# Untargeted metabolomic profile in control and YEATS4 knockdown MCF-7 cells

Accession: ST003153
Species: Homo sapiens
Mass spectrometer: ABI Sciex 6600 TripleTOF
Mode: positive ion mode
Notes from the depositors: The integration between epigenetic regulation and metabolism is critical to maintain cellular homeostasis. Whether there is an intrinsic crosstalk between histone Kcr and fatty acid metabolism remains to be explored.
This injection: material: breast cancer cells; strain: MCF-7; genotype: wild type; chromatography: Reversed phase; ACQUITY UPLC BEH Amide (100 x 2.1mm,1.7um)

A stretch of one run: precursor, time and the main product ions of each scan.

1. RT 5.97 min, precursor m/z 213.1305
**<8%** 43.926, 48.068, 68.052, 80.992
**8-33%** 95.062, 116.076, 134.068, 156.078
**>33%** 70.066, 110.073

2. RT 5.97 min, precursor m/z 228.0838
**>33%** 64.899, 66.048, 70.076, 85.086, 95.032, 98.111, 110.075, 111.077, 112.071, 124.008

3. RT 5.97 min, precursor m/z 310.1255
**>33%** 70.067, 98.060, 121.032, 123.050, 130.055, 138.060, 166.054, 167.039, 180.073, 213.135

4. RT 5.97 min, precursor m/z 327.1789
**8-33%** 84.046, 112.039, 121.035, 127.093, 135.042, 155.088, 173.100
**>33%** 70.065, 98.988, 116.073

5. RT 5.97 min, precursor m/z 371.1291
**8-33%** 74.056, 97.033, 101.064, 111.046, 200.045, 218.061, 239.164
**>33%** 70.066, 129.058, 136.067

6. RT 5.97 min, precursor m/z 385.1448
**<8%** 250.086
**8-33%** 88.023
**>33%** 134.031, 136.066

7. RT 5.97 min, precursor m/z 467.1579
**<8%** 56.036, 61.078, 242.166, 287.081, 335.108, 424.399
**8-33%** 88.024, 134.031, 136.066
**>33%** 467.153

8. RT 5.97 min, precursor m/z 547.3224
**<8%** 70.066, 110.963, 127.090, 294.165, 311.205, 382.233, 400.248, 467.168, 530.300
**>33%** 547.321

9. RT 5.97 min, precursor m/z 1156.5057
**<8%** 76.944, 128.002, 207.020, 209.257, 227.131, 244.855
**8-33%** 135.102, 311.203
**>33%** 547.315, 1156.507

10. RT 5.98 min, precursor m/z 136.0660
**<8%** 55.033, 65.017, 67.031, 77.044, 91.055
**8-33%** 92.025, 94.044, 109.016, 136.067
**>33%** 119.041

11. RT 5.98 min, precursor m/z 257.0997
**<8%** 125.002
**8-33%** 56.050, 85.078
**>33%** 84.047

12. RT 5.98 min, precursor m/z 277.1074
**8-33%** 60.084, 76.021, 85.077, 102.055, 114.060, 132.013, 143.048, 157.047, 185.046
**>33%** 99.058

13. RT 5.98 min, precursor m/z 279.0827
**<8%** 85.077, 130.050
**8-33%** 57.069, 201.052
**>33%** 149.026

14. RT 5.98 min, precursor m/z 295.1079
**8-33%** 46.926, 57.074, 148.050, 160.068, 161.969, 201.052
**>33%** 56.050, 88.024, 134.031, 149.026

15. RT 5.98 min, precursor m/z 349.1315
**8-33%** 147.085, 162.024, 199.059, 227.059, 245.066
**>33%** 84.047, 130.052, 142.036, 170.033, 171.081

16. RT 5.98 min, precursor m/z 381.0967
**>33%** 142.036, 168.994, 170.029, 171.087, 181.992, 196.001, 213.033, 274.064, 276.080, 337.087

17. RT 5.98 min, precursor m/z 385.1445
**<8%** 97.030, 119.040, 250.079, 288.179
**8-33%** 88.024
**>33%** 134.032, 136.066

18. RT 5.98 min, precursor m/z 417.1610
**8-33%** 40.066, 69.048, 70.068, 88.027, 191.043, 211.133, 288.182, 342.122
**>33%** 134.029, 136.067

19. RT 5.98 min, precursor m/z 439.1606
**<8%** 52.960, 98.123, 111.115, 126.066, 147.080, 150.016, 158.017, 159.837, 312.051
**>33%** 439.157

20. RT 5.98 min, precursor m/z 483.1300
**<8%** 130.061, 147.007, 165.881
**8-33%** 173.864, 191.051, 200.133, 303.100, 337.118
**>33%** 439.154, 483.131

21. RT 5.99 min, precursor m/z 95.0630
**>33%** 41.040, 42.050, 43.934, 46.036, 54.035, 59.024, 67.050, 80.068, 88.902, 89.083

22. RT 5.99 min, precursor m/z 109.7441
**<8%** 43.043, 49.059, 54.034, 69.046
**8-33%** 66.035, 81.047, 82.054
**>33%** 56.050, 83.062, 93.048

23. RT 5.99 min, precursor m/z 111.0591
**<8%** 42.033, 55.045, 57.058, 84.064, 94.051
**8-33%** 54.035, 56.050
**>33%** 81.047, 82.054, 83.063

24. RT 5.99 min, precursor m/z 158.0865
**8-33%** 42.034, 72.081, 82.051, 84.081, 94.049, 95.057, 112.085
**>33%** 83.063, 93.048, 110.075

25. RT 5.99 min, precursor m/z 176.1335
**>33%** 43.019, 55.054, 56.053, 57.035, 60.082, 70.066, 71.074, 84.050, 93.046, 116.112

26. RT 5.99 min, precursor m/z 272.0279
**>33%** 75.033, 83.063, 95.088, 114.042, 118.125, 165.998, 168.016, 179.000, 181.998, 196.017

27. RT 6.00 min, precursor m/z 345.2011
**>33%** 60.058, 70.070, 112.091, 114.056, 115.089, 116.078, 158.097, 172.112, 173.098, 215.128

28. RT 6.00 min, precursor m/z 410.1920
**>33%** 60.044, 74.060, 84.050, 126.059, 136.063, 138.058, 144.069, 186.082, 204.091, 253.124

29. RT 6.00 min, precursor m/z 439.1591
**<8%** 51.958, 84.050, 118.885, 161.935, 169.802, 175.095, 191.039, 222.273, 341.101
**>33%** 439.161

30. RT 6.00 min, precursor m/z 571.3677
**8-33%** 70.895, 132.873, 190.122, 226.168, 231.128
**>33%** 244.178, 357.259, 403.081, 439.172, 571.365

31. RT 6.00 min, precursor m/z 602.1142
**8-33%** 70.069, 86.074, 90.093, 136.069, 232.089, 408.236, 425.132, 571.365
**>33%** 428.049, 524.085

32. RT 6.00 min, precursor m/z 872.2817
**8-33%** 146.100, 189.081, 191.049, 527.146, 695.248, 717.189
**>33%** 536.161, 704.241, 726.212, 872.283

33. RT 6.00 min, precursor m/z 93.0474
**8-33%** 43.045, 45.009, 45.926, 48.897, 49.976, 50.947
**>33%** 46.068, 49.057, 66.034, 93.050

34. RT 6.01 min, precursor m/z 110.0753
**<8%** 42.034, 43.043
**8-33%** 49.059, 66.035, 81.048, 82.054, 110.072
**>33%** 56.050, 83.062, 93.046

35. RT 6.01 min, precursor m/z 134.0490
**8-33%** 44.011, 51.931, 53.062
**>33%** 56.050, 64.931, 68.050, 74.022, 83.066, 93.049, 110.072

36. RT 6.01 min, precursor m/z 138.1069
**8-33%** 43.019, 43.990, 67.028, 81.044, 93.042, 94.041, 107.966, 109.069
**>33%** 68.050, 95.062

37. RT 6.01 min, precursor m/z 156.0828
**<8%** 68.051, 81.047, 95.063
**8-33%** 56.050, 82.056
**>33%** 83.063, 93.048, 110.075

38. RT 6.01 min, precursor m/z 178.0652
**<8%** 66.036
**8-33%** 56.054, 81.045, 82.056, 95.062
**>33%** 83.063, 93.046, 110.075

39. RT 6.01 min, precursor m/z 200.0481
**<8%** 40.969, 57.070, 71.953, 83.061, 119.075, 154.052, 200.049
**8-33%** 54.987, 70.066
**>33%** 98.979

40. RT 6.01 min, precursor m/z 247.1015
**>33%** 44.050, 72.083, 73.030, 74.027, 86.063, 88.043, 98.979, 134.050, 136.071, 184.107

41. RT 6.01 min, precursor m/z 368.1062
**8-33%** 54.956, 71.068, 74.061, 104.963, 112.128, 119.107, 169.008, 181.992, 191.051
**>33%** 200.045

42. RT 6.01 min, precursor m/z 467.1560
**<8%** 44.029, 106.052, 115.920, 203.062, 287.078, 335.111, 348.069, 362.094, 449.145
**>33%** 467.154

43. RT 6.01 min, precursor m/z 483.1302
**<8%** 62.915, 70.069, 102.030, 112.146, 125.018, 132.878
**8-33%** 191.041, 287.078, 408.349
**>33%** 467.163

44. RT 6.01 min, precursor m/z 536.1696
**8-33%** 191.049, 341.023, 381.088, 390.082, 483.135, 536.167
**>33%** 200.045, 281.062, 359.102, 368.103

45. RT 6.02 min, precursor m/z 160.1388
**<8%** 44.051, 58.070, 100.080, 160.141
**8-33%** 43.020, 59.050, 101.064
**>33%** 55.056, 60.083, 83.052

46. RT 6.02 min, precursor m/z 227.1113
**>33%** 55.056, 59.051, 60.082, 70.067, 83.053, 84.047, 101.066, 110.072, 116.076, 124.088

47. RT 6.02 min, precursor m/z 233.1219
**<8%** 44.031, 46.029, 57.049, 63.949, 85.031, 88.040, 95.901, 98.036
**8-33%** 55.057
**>33%** 72.083

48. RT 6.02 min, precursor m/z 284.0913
**>33%** 70.067, 86.005, 100.022, 110.081, 112.115, 122.030, 130.126, 146.035, 156.078, 187.113

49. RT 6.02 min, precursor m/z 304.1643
**8-33%** 101.020, 111.121, 115.067, 130.058
**>33%** 72.081, 124.009, 129.015, 156.071, 175.023, 185.029

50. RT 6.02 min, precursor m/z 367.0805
**8-33%** 70.066, 155.091, 178.994, 196.019, 213.135, 250.070, 260.053, 262.067
**>33%** 168.011, 181.987

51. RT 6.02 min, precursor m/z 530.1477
**8-33%** 72.040, 105.138
**>33%** 147.078, 191.043, 200.053, 213.127, 362.091, 384.076, 389.075, 530.154

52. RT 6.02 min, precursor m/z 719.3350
**8-33%** 60.936
**>33%** 303.112, 374.151, 384.060, 502.215, 518.243, 530.138, 552.122, 573.096, 573.254

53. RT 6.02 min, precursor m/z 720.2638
**8-33%** 368.106, 375.147, 384.101, 527.172, 573.257, 574.264
**>33%** 536.171, 552.142, 574.115, 720.259

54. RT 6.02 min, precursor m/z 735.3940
**>33%** 97.889, 107.005, 112.150, 180.994, 185.848, 221.160, 230.865, 244.185, 567.096, 589.082

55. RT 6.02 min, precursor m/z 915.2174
**>33%** 178.111, 185.042, 221.745, 288.979, 312.819, 395.225, 416.391, 735.376, 769.167, 915.218

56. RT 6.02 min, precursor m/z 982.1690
**>33%** 140.065, 165.085, 191.910, 218.840, 248.856, 547.838, 909.203, 915.235, 951.254, 979.158

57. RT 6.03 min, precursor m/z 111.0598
**<8%** 42.035, 55.043, 56.049, 57.056, 84.068, 94.053
**8-33%** 54.036, 83.062
**>33%** 81.047, 82.057

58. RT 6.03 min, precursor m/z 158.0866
**8-33%** 42.035, 70.070, 82.057, 84.064, 95.056, 111.077, 112.080
**>33%** 83.061, 93.045, 110.075

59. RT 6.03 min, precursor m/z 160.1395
**<8%** 43.020, 44.051, 45.058, 58.065, 160.137
**8-33%** 59.050, 83.052, 101.062
**>33%** 55.055, 60.082

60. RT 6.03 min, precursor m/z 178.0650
**8-33%** 58.066, 59.052, 73.064, 78.041, 96.048, 133.040
**>33%** 55.056, 60.083, 83.052, 101.064

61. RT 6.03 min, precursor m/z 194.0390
**>33%** 63.891, 69.995, 73.045, 97.055, 102.037, 117.850, 118.994, 122.149, 131.940, 149.060

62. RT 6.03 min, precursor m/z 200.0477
**<8%** 54.986, 70.066, 71.952
**>33%** 98.978

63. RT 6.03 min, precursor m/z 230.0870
**<8%** 43.043, 60.062, 75.055, 78.112, 82.070, 84.047, 98.976, 168.071
**8-33%** 70.067
**>33%** 58.066

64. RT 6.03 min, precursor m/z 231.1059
**8-33%** 56.028, 58.071, 59.070, 100.084, 101.057, 116.076, 125.076
**>33%** 70.067, 88.040, 196.068

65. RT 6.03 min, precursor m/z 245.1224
**8-33%** 56.965, 70.067, 84.048, 114.041, 116.079, 142.041, 181.108
**>33%** 86.060, 124.011, 132.069

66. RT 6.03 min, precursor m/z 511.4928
**>33%** 86.061, 124.011, 142.020, 148.077, 161.876, 196.799, 237.857, 238.209, 273.868, 402.387

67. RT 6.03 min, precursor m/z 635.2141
**8-33%** 102.870, 151.069, 207.026, 280.102, 281.100, 475.097, 494.250, 516.631, 617.304
**>33%** 191.049

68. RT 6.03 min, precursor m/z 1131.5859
**8-33%** 61.085, 559.335, 573.257, 758.354, 942.868, 1113.583, 1114.568
**>33%** 871.444, 984.504, 1131.580

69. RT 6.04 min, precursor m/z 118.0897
**<8%** 41.040, 43.020, 53.042, 72.087, 83.053, 101.064
**8-33%** 58.067, 59.050
**>33%** 55.056, 56.052

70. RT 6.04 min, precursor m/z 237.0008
**8-33%** 55.055, 56.049, 57.073, 58.069, 59.051, 70.066, 80.052, 83.049, 107.064
**>33%** 125.073

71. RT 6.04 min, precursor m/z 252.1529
**<8%** 43.020, 60.085, 72.074, 76.088, 83.063
**8-33%** 73.030, 132.102, 136.064
**>33%** 101.065, 104.110

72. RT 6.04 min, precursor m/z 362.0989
**8-33%** 104.110, 166.069, 179.022, 184.078, 266.105, 267.000, 362.094
**>33%** 86.099, 285.011, 344.090

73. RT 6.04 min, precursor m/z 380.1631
**8-33%** 86.099, 116.022, 131.056, 166.073, 266.998, 362.094
**>33%** 130.055, 162.026, 234.088, 344.093

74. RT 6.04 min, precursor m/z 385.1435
**8-33%** 86.102, 88.025, 104.110, 231.158, 325.011, 367.123
**>33%** 134.034, 136.066, 266.108, 326.005

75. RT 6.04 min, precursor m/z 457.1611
**<8%** 68.953, 134.026, 266.112, 419.244
**8-33%** 86.099, 198.985, 200.049
**>33%** 104.110, 221.030, 280.107

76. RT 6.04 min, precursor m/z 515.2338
**8-33%** 104.110
**>33%** 258.121

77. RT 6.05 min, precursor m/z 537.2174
**<8%** 221.028, 537.219
**8-33%** 104.110
**>33%** 280.104

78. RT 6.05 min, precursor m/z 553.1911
**<8%** 221.028, 237.002
**8-33%** 104.110, 280.102
**>33%** 296.080

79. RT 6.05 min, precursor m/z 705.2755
**<8%** 237.005
**8-33%** 104.111, 361.225, 456.100, 545.194
**>33%** 280.104, 296.080, 448.166, 537.219, 705.279

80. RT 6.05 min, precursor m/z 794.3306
**<8%** 104.110, 361.228
**8-33%** 280.104
**>33%** 537.219, 794.335

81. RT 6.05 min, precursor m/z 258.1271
**<8%** 71.076, 98.989
**8-33%** 60.084, 166.071, 184.082
**>33%** 86.100, 104.118, 125.005

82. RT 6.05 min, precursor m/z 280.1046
**<8%** 60.083, 71.075, 166.069
**8-33%** 86.099, 125.004, 184.080
**>33%** 104.111, 221.026

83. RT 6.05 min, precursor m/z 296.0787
**<8%** 60.082, 71.075, 237.002
**8-33%** 86.098
**>33%** 104.110, 221.028

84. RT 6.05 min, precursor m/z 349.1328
**8-33%** 76.023, 104.110, 126.059, 162.026, 245.071
**>33%** 84.046, 130.055, 142.037, 170.030, 171.081

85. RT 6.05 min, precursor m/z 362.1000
**8-33%** 166.067, 179.022, 184.080, 266.108, 267.000
**>33%** 86.099, 104.108, 285.013, 344.088, 362.102

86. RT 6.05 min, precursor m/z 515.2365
**8-33%** 104.111
**>33%** 258.121

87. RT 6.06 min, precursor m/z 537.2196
**<8%** 258.121, 537.219
**8-33%** 104.110, 221.028
**>33%** 280.104

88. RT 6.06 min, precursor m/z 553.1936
**<8%** 221.028, 237.002, 537.216
**8-33%** 104.110
**>33%** 280.104, 296.080

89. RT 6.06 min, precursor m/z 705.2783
**<8%** 221.033, 237.005, 361.225, 456.103, 545.184
**8-33%** 104.110
**>33%** 280.104, 296.080, 448.163, 537.223

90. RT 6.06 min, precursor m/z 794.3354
**<8%** 104.110, 280.104
**>33%** 537.219, 794.335

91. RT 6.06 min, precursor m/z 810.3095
**<8%** 104.111, 272.139, 361.225
**8-33%** 280.107
**>33%** 296.075, 537.216, 553.197, 794.335, 810.309

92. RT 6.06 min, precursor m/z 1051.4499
**<8%** 296.078, 537.213, 553.193, 810.309
**>33%** 794.339, 1051.455

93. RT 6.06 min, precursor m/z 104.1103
**<8%** 42.011, 43.020, 55.082, 59.076, 71.071
**8-33%** 44.051, 104.111
**>33%** 45.036, 58.066, 60.082

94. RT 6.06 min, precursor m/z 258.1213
**<8%** 45.035, 71.075, 98.987
**8-33%** 60.083, 166.068, 184.079
**>33%** 86.099, 104.118, 125.003

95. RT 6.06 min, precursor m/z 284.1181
**<8%** 71.075, 98.986, 101.044
**8-33%** 60.083, 86.098, 166.068, 184.079
**>33%** 104.109, 125.005

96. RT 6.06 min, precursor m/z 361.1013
**8-33%** 86.098, 125.000, 166.070, 184.079, 265.110, 266.004, 284.007, 343.094, 361.099
**>33%** 104.108

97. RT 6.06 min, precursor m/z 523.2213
**<8%** 122.073, 258.121
**8-33%** 86.098, 104.111, 240.110, 369.211
**>33%** 266.107, 310.135, 464.144, 523.225

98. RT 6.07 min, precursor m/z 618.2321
**8-33%** 258.114, 361.104, 361.229, 464.150, 523.232
**>33%** 104.109, 280.096, 310.132, 522.223, 537.218

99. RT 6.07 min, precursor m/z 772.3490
**8-33%** 258.118
**>33%** 515.232

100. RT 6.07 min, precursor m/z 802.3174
**<8%** 104.108, 296.072, 537.218, 554.194
**8-33%** 258.114, 545.205, 553.188, 794.328, 802.306
**>33%** 515.235

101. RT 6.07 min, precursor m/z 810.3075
**<8%** 104.108, 361.227
**>33%** 296.077, 553.192, 810.307

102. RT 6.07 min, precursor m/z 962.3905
**<8%** 280.103, 361.232, 537.208, 802.290
**8-33%** 296.084, 794.324
**>33%** 553.198, 705.273, 810.307, 962.381

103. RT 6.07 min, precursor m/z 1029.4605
**<8%** 258.121, 361.227, 448.158, 705.276, 794.356, 962.398, 1026.294
**>33%** 515.232, 772.353, 1029.457

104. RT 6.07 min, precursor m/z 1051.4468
**<8%** 537.208
**>33%** 794.332, 1051.452

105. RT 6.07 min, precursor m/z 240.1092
**8-33%** 56.007, 56.969, 65.036, 89.058, 98.980, 102.900, 115.977, 153.040
**>33%** 86.099, 125.002

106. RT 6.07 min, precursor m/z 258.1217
**<8%** 45.034, 71.075, 98.987
**8-33%** 60.083, 166.068
**>33%** 86.099, 104.118, 125.005, 184.079

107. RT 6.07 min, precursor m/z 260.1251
**<8%** 98.987, 105.114, 106.114, 127.007
**8-33%** 60.083, 86.099, 125.005, 166.068, 184.081
**>33%** 104.111

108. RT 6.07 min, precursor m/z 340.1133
**<8%** 105.111, 125.005, 186.089, 266.079, 281.033
**8-33%** 86.099, 106.114, 127.010, 221.011
**>33%** 104.111

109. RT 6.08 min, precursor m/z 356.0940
**<8%** 60.082, 136.937, 222.027, 282.054
**8-33%** 86.100, 192.959, 236.991, 296.067
**>33%** 104.108, 162.952

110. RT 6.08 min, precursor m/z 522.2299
**8-33%** 86.098, 162.954, 240.108, 368.218
**>33%** 104.109, 122.075, 258.118, 265.120, 309.141, 463.136

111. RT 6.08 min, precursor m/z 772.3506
**8-33%** 258.118
**>33%** 515.232

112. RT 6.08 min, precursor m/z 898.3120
**<8%** 361.224, 545.208, 641.196, 772.341, 898.301
**8-33%** 258.121, 802.318
**>33%** 515.232

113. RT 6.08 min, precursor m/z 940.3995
**<8%** 683.288, 735.252, 795.339, 802.306, 898.327
**8-33%** 940.412
**>33%** 794.316

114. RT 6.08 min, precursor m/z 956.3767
**<8%** 104.109, 442.219, 537.218, 699.265, 707.192, 751.210, 940.412
**8-33%** 794.332, 810.303
**>33%** 956.374

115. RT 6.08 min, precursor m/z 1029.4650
**<8%** 258.121, 537.224, 665.645, 699.262, 751.225, 810.307
**8-33%** 956.365
**>33%** 515.235, 772.341, 1029.457

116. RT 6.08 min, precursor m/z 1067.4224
**<8%** 296.074, 794.316, 964.291
**8-33%** 515.235, 553.198, 772.349, 1029.448
**>33%** 810.307, 1067.411

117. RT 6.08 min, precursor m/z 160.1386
**<8%** 43.020, 44.051, 45.061, 160.137
**8-33%** 58.067, 59.050, 101.063
**>33%** 55.057, 60.083, 83.051

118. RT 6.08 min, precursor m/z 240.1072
**8-33%** 60.084, 83.053, 86.096, 101.062, 138.974, 141.959, 181.032
**>33%** 55.055, 59.049, 125.002
